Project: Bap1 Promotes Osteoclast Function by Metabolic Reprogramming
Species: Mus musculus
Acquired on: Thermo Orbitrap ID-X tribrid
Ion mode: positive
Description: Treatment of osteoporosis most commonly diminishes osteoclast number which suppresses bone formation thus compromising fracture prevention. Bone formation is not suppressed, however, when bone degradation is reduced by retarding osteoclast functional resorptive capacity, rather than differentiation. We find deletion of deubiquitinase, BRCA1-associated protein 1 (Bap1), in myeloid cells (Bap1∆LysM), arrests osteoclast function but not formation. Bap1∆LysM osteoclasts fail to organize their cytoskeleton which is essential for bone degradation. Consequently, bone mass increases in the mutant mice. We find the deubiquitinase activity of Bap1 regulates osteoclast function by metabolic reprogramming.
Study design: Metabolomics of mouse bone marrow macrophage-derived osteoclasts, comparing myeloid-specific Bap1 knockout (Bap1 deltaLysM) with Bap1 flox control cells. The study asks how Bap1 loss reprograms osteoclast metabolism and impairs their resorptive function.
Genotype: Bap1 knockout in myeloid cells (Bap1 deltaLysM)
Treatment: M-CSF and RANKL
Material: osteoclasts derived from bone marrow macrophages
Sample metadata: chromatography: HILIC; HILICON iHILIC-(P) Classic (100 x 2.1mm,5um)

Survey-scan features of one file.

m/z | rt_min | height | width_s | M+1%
194.085 | 14.66 | 1.7e4 | 29 | 13
87.067 | 14.66 | 3.6e3 | 62 | -
210.112 | 14.66 | 3.3e3 | 50 | -
302.896 | 14.66 | 3.1e3 | 53 | -
117.076 | 14.66 | 2.6e3 | 14 | -
137.046 | 14.66 | 2.5e3 | 21 | -
92.037 | 14.69 | 3.3e4 | 23 | -
476.852 | 14.69 | 3.0e3 | 107 | -
124.051 | 14.69 | 2.9e3 | 27 | -
202.968 | 14.69 | 2.7e3 | 31 | -
314.928 | 14.69 | 2.6e3 | 21 | -
198.953 | 14.72 | 9.5e4 | 51 | -
176.093 | 14.72 | 5.1e4 | 66 | -
97.065 | 14.72 | 6.1e3 | 33 | -
173.082 | 14.72 | 3.8e3 | 74 | -
215.128 | 14.72 | 3.0e3 | 91 | -
168.113 | 14.72 | 2.7e3 | 25 | -
274.944 | 14.72 | 2.5e3 | 12 | -
101.079 | 14.72 | 2.5e3 | 17 | -
142.098 | 14.72 | 2.5e3 | 17 | -
401.247 | 14.72 | 2.3e3 | 16 | -
176.970 | 14.75 | 2.0e4 | 31 | -
176.976 | 14.75 | 4.3e3 | 58 | -
405.200 | 14.75 | 4.0e3 | 68 | -
160.097 | 14.75 | 3.3e3 | 66 | -
313.176 | 14.75 | 3.1e3 | 105 | -
171.121 | 14.75 | 2.9e3 | 41 | -
214.099 | 14.75 | 2.8e3 | 37 | -
440.851 | 14.75 | 2.7e3 | 17 | -
139.112 | 14.75 | 2.5e3 | 31 | -
149.023 | 14.78 | 3.1e3 | 64 | -
239.164 | 14.78 | 3.0e3 | 31 | -
353.207 | 14.78 | 2.5e3 | 27 | -
96.081 | 14.78 | 2.3e3 | 21 | -
99.044 | 14.82 | 3.5e3 | 27 | -
112.062 | 14.82 | 3.2e3 | 60 | -
125.060 | 14.82 | 3.1e3 | 75 | -
146.071 | 14.82 | 2.4e3 | 17 | -
115.087 | 14.85 | 4.9e4 | 8 | -
208.133 | 14.85 | 2.9e3 | 14 | -
227.128 | 14.88 | 4.2e3 | 68 | -
209.128 | 14.88 | 3.2e3 | 17 | -
134.096 | 14.88 | 2.4e3 | 21 | -
83.060 | 14.91 | 3.8e4 | 16 | -
237.149 | 14.91 | 3.4e3 | 68 | -
254.175 | 14.91 | 2.9e3 | 33 | -
412.864 | 14.91 | 2.9e3 | 17 | -
123.117 | 14.91 | 2.4e3 | 39 | -
136.062 | 14.95 | 5.9e4 | 29 | -
228.159 | 14.95 | 3.2e3 | 25 | -
144.024 | 14.95 | 2.6e3 | 10 | -
115.070 | 14.95 | 2.3e3 | 23 | -
171.113 | 14.98 | 6.4e4 | 10 | -
163.087 | 14.98 | 3.8e3 | 17 | -
125.038 | 14.98 | 3.4e3 | 19 | -
109.065 | 14.98 | 3.4e3 | 46 | -
124.041 | 14.98 | 3.2e3 | 12 | -
124.084 | 14.98 | 3.1e3 | 16 | -
770.809 | 14.98 | 2.9e3 | 23 | -
148.097 | 14.98 | 2.7e3 | 14 | -
121.040 | 14.98 | 2.7e3 | 60 | -
198.953 | 15.01 | 9.4e4 | 21 | -
115.087 | 15.01 | 5.1e4 | 16 | -
154.098 | 15.01 | 3.4e3 | 80 | -
226.144 | 15.01 | 2.6e3 | 25 | -
540.822 | 15.01 | 2.3e3 | 41 | -
92.037 | 15.04 | 3.3e4 | 31 | -
140.107 | 15.04 | 3.7e3 | 74 | -
198.113 | 15.04 | 3.2e3 | 15 | -
119.086 | 15.04 | 3.0e3 | 50 | -
142.098 | 15.04 | 2.9e3 | 17 | -
113.082 | 15.08 | 2.2e3 | 62 | -
146.980 | 15.11 | 1.1e5 | 33 | -
255.159 | 15.11 | 2.6e3 | 48 | -
145.979 | 15.11 | 2.6e3 | 12 | -
117.076 | 15.11 | 2.2e3 | 12 | -
165.077 | 15.11 | 2.2e3 | 12 | -
204.138 | 15.14 | 3.2e3 | 19 | -
113.060 | 15.14 | 3.1e3 | 60 | -
299.959 | 15.14 | 3.0e3 | 35 | -
460.849 | 15.17 | 3.1e3 | 33 | -
134.118 | 15.17 | 3.0e3 | 17 | -
132.077 | 15.17 | 2.9e3 | 14 | -
302.896 | 15.17 | 2.9e3 | 17 | -
224.950 | 15.17 | 2.6e3 | 87 | -
146.980 | 15.20 | 1.0e5 | 10 | -
198.953 | 15.20 | 9.0e4 | 8 | -
102.128 | 15.20 | 3.9e4 | 14 | -
100.076 | 15.20 | 3.9e4 | 37 | -
194.085 | 15.20 | 1.4e4 | 19 | -
126.077 | 15.20 | 8.0e3 | 12 | -
111.080 | 15.20 | 7.4e3 | 33 | -
193.108 | 15.20 | 3.0e3 | 41 | -
107.086 | 15.20 | 2.4e3 | 15 | -
136.062 | 15.24 | 6.1e4 | 23 | -
126.103 | 15.24 | 3.7e3 | 91 | -
277.927 | 15.24 | 3.5e3 | 138 | -
150.103 | 15.24 | 3.4e3 | 82 | -
726.845 | 15.24 | 3.0e3 | 19 | -
174.001 | 15.24 | 2.8e3 | 17 | -
146.980 | 15.27 | 1.1e5 | 29 | -
74.097 | 15.27 | 4.7e4 | 17 | -
137.050 | 15.30 | 3.4e3 | 58 | -
213.095 | 15.30 | 3.0e3 | 97 | -
160.046 | 15.30 | 2.8e3 | 60 | -
124.041 | 15.30 | 2.6e3 | 31 | -
104.037 | 15.30 | 2.4e3 | 19 | -
355.954 | 15.33 | 3.7e3 | 52 | -
137.046 | 15.33 | 2.9e3 | 14 | -
180.066 | 15.33 | 2.7e3 | 39 | -
83.060 | 15.37 | 3.9e4 | 25 | -
213.123 | 15.37 | 2.8e3 | 31 | -
166.123 | 15.37 | 2.6e3 | 54 | -
194.084 | 15.40 | 1.5e4 | 8 | -
100.024 | 15.40 | 4.9e3 | 140 | -
132.077 | 15.40 | 4.9e3 | 12 | -
214.099 | 15.43 | 3.2e3 | 46 | -
157.028 | 15.46 | 3.4e3 | 12 | -
115.070 | 15.46 | 3.2e3 | 41 | -
442.869 | 15.46 | 2.8e3 | 15 | -
138.091 | 15.49 | 1.5e5 | 12 | -
216.011 | 15.49 | 2.9e3 | 10 | -
412.864 | 15.49 | 2.6e3 | 25 | -
198.953 | 15.53 | 9.9e4 | 19 | -
74.096 | 15.53 | 5.8e4 | 15 | 4
640.785 | 15.53 | 3.4e3 | 37 | -
434.846 | 15.53 | 2.8e3 | 19 | -
112.062 | 15.53 | 2.2e3 | 31 | -
101.035 | 15.56 | 4.1e3 | 41 | -
291.272 | 15.56 | 3.1e3 | 50 | -
105.034 | 15.56 | 2.8e3 | 41 | -
259.975 | 15.56 | 2.2e3 | 14 | -
148.116 | 15.56 | 2.2e3 | 17 | -
260.915 | 15.59 | 3.1e3 | 37 | -
197.137 | 15.59 | 2.8e3 | 12 | -
441.270 | 15.59 | 2.7e3 | 19 | -
209.128 | 15.59 | 2.7e3 | 31 | -
171.113 | 15.62 | 6.4e4 | 15 | -
99.056 | 15.62 | 2.6e4 | 21 | -
132.077 | 15.62 | 3.6e3 | 15 | -
167.093 | 15.62 | 3.4e3 | 33 | -
82.065 | 15.62 | 3.1e3 | 19 | -
176.082 | 15.62 | 3.0e3 | 29 | -
170.081 | 15.62 | 2.4e3 | 14 | -
90.091 | 15.66 | 4.0e4 | 14 | -
139.098 | 15.66 | 2.8e3 | 37 | -
115.087 | 15.72 | 4.1e4 | 10 | -
141.113 | 15.72 | 2.2e3 | 15 | -
194.085 | 15.75 | 1.8e4 | 27 | -
136.062 | 15.78 | 5.6e4 | 19 | -
83.061 | 15.78 | 3.7e4 | 15 | -
